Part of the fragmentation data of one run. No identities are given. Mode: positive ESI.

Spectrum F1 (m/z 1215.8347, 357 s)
431.2560, 4 / 437.2656, 6 / 823.5396, 100 / 824.5426, 47 / 825.5435, 15 / 826.5430, 2 /
827.5381, 2 / 829.5577, 18 / 830.5598, 4

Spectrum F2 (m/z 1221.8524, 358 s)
437.2637, 52 / 438.2666, 15 / 439.2688, 2 / 823.5444, 6 / 824.5447, 15 / 825.5441, 21 /
826.5505, 7 / 827.5447, 5 / 828.5325, 4 / 829.5563, 100 / 830.5585, 49 / 831.5637, 14 /
832.5689, 4

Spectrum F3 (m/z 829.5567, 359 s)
145.1095, 2 / 184.0729, 5 / 357.2852, 4 / 415.2838, 12 / 416.2868, 10 / 433.2584, 4 /
437.1923, 31 / 437.2640, 100 / 438.1990, 7 / 438.2689, 38 / 439.2818, 4 / 455.2751, 6 /
626.3683, 3 / 630.3861, 2 / 800.4393, 2 / 825.5361, 2 / 829.5609, 5

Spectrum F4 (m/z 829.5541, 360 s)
163.0319, 3 / 184.0746, 6 / 350.6973, 2 / 415.2830, 12 / 417.2873, 3 / 424.2381, 3 /
437.1935, 14 / 437.2652, 100 / 438.1949, 3 / 438.2228, 2 / 438.2679, 32 / 439.2755, 3 /
440.2685, 4 / 455.2761, 5 / 600.3586, 3 / 755.5186, 3 / 827.5590, 3 / 829.5575, 8

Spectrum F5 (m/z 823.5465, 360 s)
183.1447, 3 / 431.2138, 3 / 431.2520, 3 / 432.2660, 3 / 433.2534, 4 / 434.1594, 4 /
437.1989, 5 / 437.2595, 11 / 449.2527, 9 / 491.3029, 3 / 627.3257, 5 / 627.3814, 9 /
627.4040, 8 / 627.8867, 9 / 628.8638, 4 / 628.9020, 6 / 741.1341, 4 / 823.5377, 100

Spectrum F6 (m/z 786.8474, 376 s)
128.9563, 11 / 146.9797, 10 / 174.9526, 15 / 184.0443, 11 / 184.0715, 100 / 200.9530, 9 /
310.9360, 10 / 330.0058, 12 / 407.3289, 12 / 450.1584, 10 / 450.8161, 10 / 496.8732, 11 /
520.5150, 11 / 600.5129, 10 / 662.3669, 11 / 692.0122, 11 / 741.0163, 12 / 742.0745, 11

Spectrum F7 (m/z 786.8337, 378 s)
128.9517, 8 / 146.9833, 7 / 160.9472, 8 / 161.0141, 8 / 184.0720, 100 / 185.0757, 15 /
273.1773, 7 / 276.9856, 8 / 329.2476, 8 / 378.9158, 18 / 402.9260, 10 / 446.9079, 12 /
513.8256, 8 / 534.8815, 7 / 605.5295, 8 / 669.5797, 11 / 738.1909, 8 / 756.9130, 8

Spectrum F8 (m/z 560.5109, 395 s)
126.0543, 87 / 219.0279, 55 / 224.9664, 87 / 264.2677, 76 / 281.0364, 87 / 332.8439, 58 /
436.2129, 71 / 452.8456, 64 / 490.3729, 55 / 516.4036, 80 / 550.6096, 60 / 556.8765, 36 /
557.4404, 100 / 557.5454, 51 / 558.6605, 38

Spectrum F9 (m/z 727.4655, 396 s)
90.9739, 16 / 146.9824, 19 / 184.0726, 100 / 216.9189, 26 / 256.9730, 17 / 320.8582, 20 /
321.3217, 16 / 336.9241, 16 / 386.9875, 16 / 394.2230, 17 / 461.0061, 16 / 523.4728, 20 /
542.4874, 81 / 543.4928, 36 / 616.6750, 16 / 659.5468, 21 / 666.4838, 28 / 724.7942, 16

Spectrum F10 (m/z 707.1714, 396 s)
85.1023, 8 / 87.0994, 7 / 163.1150, 6 / 184.0736, 100 / 184.8824, 7 / 186.0767, 10 /
226.9534, 11 / 264.9324, 12 / 291.2387, 8 / 301.0026, 7 / 311.2310, 8 / 377.2517, 6 /
418.9862, 6 / 455.9912, 14 / 473.8170, 6 / 526.0230, 8 / 565.5662, 6 / 707.1703, 32

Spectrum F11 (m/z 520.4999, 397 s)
83.0606, 8 / 120.9987, 5 / 128.9464, 5 / 155.0094, 5 / 169.0461, 5 / 179.1119, 5 /
181.0235, 9 / 217.0328, 5 / 217.1224, 6 / 252.2603, 7 / 256.2640, 6 / 264.2685, 100 /
265.2732, 21 / 283.2975, 7 / 285.0908, 7 / 455.2375, 9 / 517.3768, 12 / 518.3259, 14

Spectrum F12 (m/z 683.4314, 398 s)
84.0789, 7 / 103.0691, 11 / 140.0673, 8 / 158.9618, 10 / 184.8920, 8 / 200.9521, 7 /
264.2716, 13 / 272.9707, 7 / 303.1446, 9 / 310.9192, 8 / 414.7618, 7 / 481.1649, 7 /
545.0057, 7 / 551.0052, 9 / 624.8862, 7 / 650.3926, 13 / 680.0980, 7 / 683.4355, 100

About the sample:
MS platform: maXis
Study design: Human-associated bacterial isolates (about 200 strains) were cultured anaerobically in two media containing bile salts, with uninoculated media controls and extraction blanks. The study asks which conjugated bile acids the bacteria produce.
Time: 72 h anaerobic incubation
Medium: fecal culture medium with bile salts
Extract: methanol
Strain: Bacteroides sp. 2_1_16
Run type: medium control
Method: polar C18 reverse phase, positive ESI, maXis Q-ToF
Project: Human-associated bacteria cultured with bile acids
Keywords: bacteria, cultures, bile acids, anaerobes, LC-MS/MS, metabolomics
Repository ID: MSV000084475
